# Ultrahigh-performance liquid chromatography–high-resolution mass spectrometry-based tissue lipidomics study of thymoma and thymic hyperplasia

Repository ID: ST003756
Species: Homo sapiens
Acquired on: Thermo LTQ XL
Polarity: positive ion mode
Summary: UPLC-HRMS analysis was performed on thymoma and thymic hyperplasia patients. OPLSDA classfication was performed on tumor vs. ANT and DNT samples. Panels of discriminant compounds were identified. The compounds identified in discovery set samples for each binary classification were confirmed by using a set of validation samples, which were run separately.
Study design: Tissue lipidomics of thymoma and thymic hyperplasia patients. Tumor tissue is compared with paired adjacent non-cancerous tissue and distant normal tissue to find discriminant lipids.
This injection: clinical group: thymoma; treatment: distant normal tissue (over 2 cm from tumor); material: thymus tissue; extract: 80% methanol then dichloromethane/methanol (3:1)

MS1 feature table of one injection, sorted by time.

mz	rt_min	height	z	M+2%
316.308	1.40	8.9e3	-	-
836.085	1.40	7.3e3	-	-
872.561	1.40	5.5e3	-	-
343.331	1.40	4.8e3	-	-
700.481	1.42	1.8e4	2	-
813.569	1.42	1.1e4	2	-
812.539	1.42	8.5e3	-	-
162.112	1.42	4.7e3	-	-
788.606	1.44	1.5e4	1	-
341.315	1.44	9.5e3	-	-
628.192	1.44	7.0e3	1	-
616.174	1.44	6.4e3	-	-
548.391	1.44	5.5e3	3	-
563.402	1.44	4.9e3	-	-
429.403	1.45	1.1e4	-	-
426.466	1.47	3.2e4	1	-
769.544	1.47	2.0e4	2	-
744.581	1.47	1.6e4	1	-
904.549	1.47	1.5e4	1	-
510.389	1.47	1.2e4	1	-
792.058	1.47	1.0e4	-	-
678.970	1.47	1.0e4	-	-
533.716	1.47	7.1e3	3	-
284.206	1.47	6.2e3	-	-
262.253	1.49	6.4e3	-	-
700.554	1.50	1.6e4	1	-
123.055	1.52	4.6e4	-	-
725.519	1.52	3.2e4	2	-
747.531	1.52	2.5e4	2	-
466.327	1.52	2.4e4	1	-
704.483	1.52	1.0e4	1	-
456.402	1.52	8.9e3	1	-
196.824	1.52	8.3e3	-	-
874.577	1.52	8.0e3	1	-
824.516	1.52	5.7e3	-	-
636.421	1.54	1.4e4	1	-
656.455	1.54	4.9e3	2	-
172.133	1.56	1.6e4	-	-
656.528	1.56	1.5e4	1	-
902.534	1.56	1.1e4	1	-
852.592	1.56	8.2e3	1	-
856.566	1.56	6.7e3	-	-
703.506	1.57	4.1e4	2	-
436.341	1.57	2.9e4	-	-
267.982	1.57	1.1e4	-	-
356.326	1.57	8.9e3	-	-
240.180	1.57	6.6e3	-	-
221.060	1.57	4.8e3	-	-
834.583	1.59	2.8e4	1	-
186.043	1.61	5.9e4	-	-
681.493	1.61	5.5e4	2	-
324.216	1.61	1.2e4	1	-
382.341	1.61	9.7e3	1	-
407.340	1.61	4.9e3	-	-
612.502	1.63	1.4e4	1	-
143.154	1.63	7.2e3	-	-
171.991	1.63	5.2e3	-	-
167.012	1.65	6.5e4	-	-
659.480	1.65	6.0e4	2	-
125.986	1.65	2.3e4	-	-
103.122	1.65	2.0e4	-	-
432.382	1.65	5.5e3	-	-
603.424	1.65	5.1e3	2	-
509.465	1.65	5.1e3	1	-
130.158	1.66	3.8e4	-	-
328.320	1.66	6.1e3	-	-
637.467	1.68	7.5e4	2	-
568.476	1.68	1.3e4	1	-
486.392	1.68	1.3e4	1	-
168.123	1.68	1.3e4	-	-
470.361	1.70	6.1e4	1	-
794.551	1.70	9.4e3	1	-
441.335	1.70	7.7e3	-	-
500.465	1.70	6.2e3	-	-
530.345	1.70	5.7e3	1	-
615.453	1.72	5.4e4	2	-
425.304	1.72	4.8e4	1	-
423.324	1.72	6.3e3	1	-
565.565	1.74	2.5e4	1	-
450.377	1.74	1.8e4	-	-
447.324	1.74	8.4e3	1	-
387.267	1.74	4.7e3	-	-
524.450	1.75	9.3e3	-	-
460.320	1.75	7.6e3	1	-
273.493	1.75	5.1e3	-	-
306.276	1.77	9.9e3	-	-
368.246	1.77	7.9e3	-	-
196.827	1.77	7.6e3	-	-
329.352	1.77	6.7e3	-	-
832.530	1.77	5.2e3	-	-
301.321	1.79	6.3e4	1	-
850.613	1.79	1.8e4	-	-
1168.846	1.79	1.1e4	1	-
394.261	1.79	8.9e3	-	-
536.369	1.79	7.7e3	-	-
310.301	1.79	7.2e3	-	-
615.577	1.79	6.2e3	1	-
653.575	1.79	5.0e3	1	-
919.800	1.79	4.8e3	-	-
677.548	1.79	4.8e3	-	-
332.292	1.81	4.2e4	1	-
816.572	1.81	2.5e4	1	-
641.593	1.81	1.1e4	1	-
803.523	1.81	7.7e3	-	-
1182.065	1.81	6.2e3	-	-
945.815	1.81	5.8e3	-	-
832.567	1.82	2.4e4	1	-
473.339	1.82	7.0e3	1	-
528.423	1.82	6.1e3	-	-
355.367	1.84	3.7e4	1	-
571.427	1.84	3.6e4	2	-
591.580	1.84	1.5e4	1	-
851.617	1.84	9.7e3	-	-
486.335	1.84	9.6e3	1	-
798.561	1.84	6.8e3	-	-
1124.820	1.86	1.1e4	1	25
122.096	1.86	8.6e3	-	-
848.598	1.86	8.4e3	1	-
480.423	1.86	8.2e3	1	-
522.202	1.86	5.6e3	-	-
436.341	1.87	6.3e4	1	-
549.414	1.87	4.2e4	2	-
1080.794	1.87	1.3e4	1	26
174.160	1.89	7.1e4	-	-
527.401	1.93	3.1e4	2	-
645.626	1.93	6.1e3	1	-
367.335	1.95	6.6e4	1	-
1036.768	1.95	1.5e4	1	22
336.325	1.95	1.3e4	-	-
436.397	1.95	7.0e3	-	-
790.540	1.95	7.0e3	-	-
1056.736	1.95	5.2e3	1	-
738.580	1.96	5.9e3	1	-
814.557	1.98	4.7e4	1	5
332.291	1.98	1.3e4	1	-
475.282	1.98	9.3e3	-	-
710.641	1.98	6.0e3	1	-
1050.880	1.98	6.0e3	1	34
236.167	1.98	5.2e3	-	-
376.341	2.00	4.7e4	-	-
763.563	2.00	3.7e4	1	6
739.603	2.00	2.3e4	1	-
443.266	2.00	2.2e4	1	-
992.742	2.00	2.2e4	1	17
801.573	2.00	1.8e4	1	-
401.340	2.00	1.5e4	1	-
105.042	2.00	1.0e4	-	-
690.598	2.00	9.3e3	-	-
857.547	2.00	8.7e3	-	-
825.530	2.00	7.1e3	1	-
341.304	2.00	6.2e3	1	-
198.710	2.00	5.5e3	-	-
1169.850	2.00	5.3e3	1	-
429.278	2.02	7.8e4	1	-
489.335	2.02	4.3e4	1	-
372.292	2.02	3.3e4	1	-
746.593	2.02	2.6e4	-	-
505.388	2.02	1.8e4	2	-
830.551	2.02	1.4e4	1	-
809.566	2.02	6.1e3	1	-
858.582	2.03	7.6e3	-	-
196.823	2.03	7.4e3	-	-
1099.887	2.03	5.6e3	1	-
359.314	2.03	5.6e3	-	-
856.566	2.05	1.3e4	-	-
632.453	2.05	1.1e4	1	24
377.344	2.05	6.5e3	-	-
502.314	2.05	4.9e3	-	-
858.551	2.05	4.9e3	1	-
948.716	2.07	2.3e4	1	14
769.668	2.07	1.7e4	-	-
563.257	2.07	1.5e4	-	-
478.387	2.07	8.9e3	-	-
392.372	2.07	5.2e3	-	-
497.264	2.09	5.3e3	-	-
1012.711	2.09	4.9e3	1	-
483.375	2.10	1.8e4	2	-
506.418	2.12	8.7e3	1	-
504.404	2.12	8.3e3	1	-
111.055	2.12	5.4e3	-	-
104.070	2.14	3.0e4	-	-
904.690	2.14	3.0e4	1	16
461.362	2.14	5.4e3	2	-
460.268	2.18	4.5e4	1	-
860.664	2.22	3.3e4	1	13
150.112	2.23	6.6e3	-	-
113.107	2.25	5.3e4	-	-
196.821	2.25	5.8e3	-	-
431.177	2.27	1.1e4	1	-
968.684	2.27	5.8e3	1	-
816.638	2.29	3.3e4	1	9
814.520	2.29	5.4e3	1	-
196.826	2.31	5.8e3	-	-
290.284	2.31	4.9e3	-	-
174.160	2.33	7.5e4	-	-
194.117	2.33	6.1e3	-	-
111.091	2.35	4.0e4	-	-
382.286	2.35	3.6e4	1	-
504.357	2.37	6.9e3	1	-
381.278	2.37	5.4e3	-	-
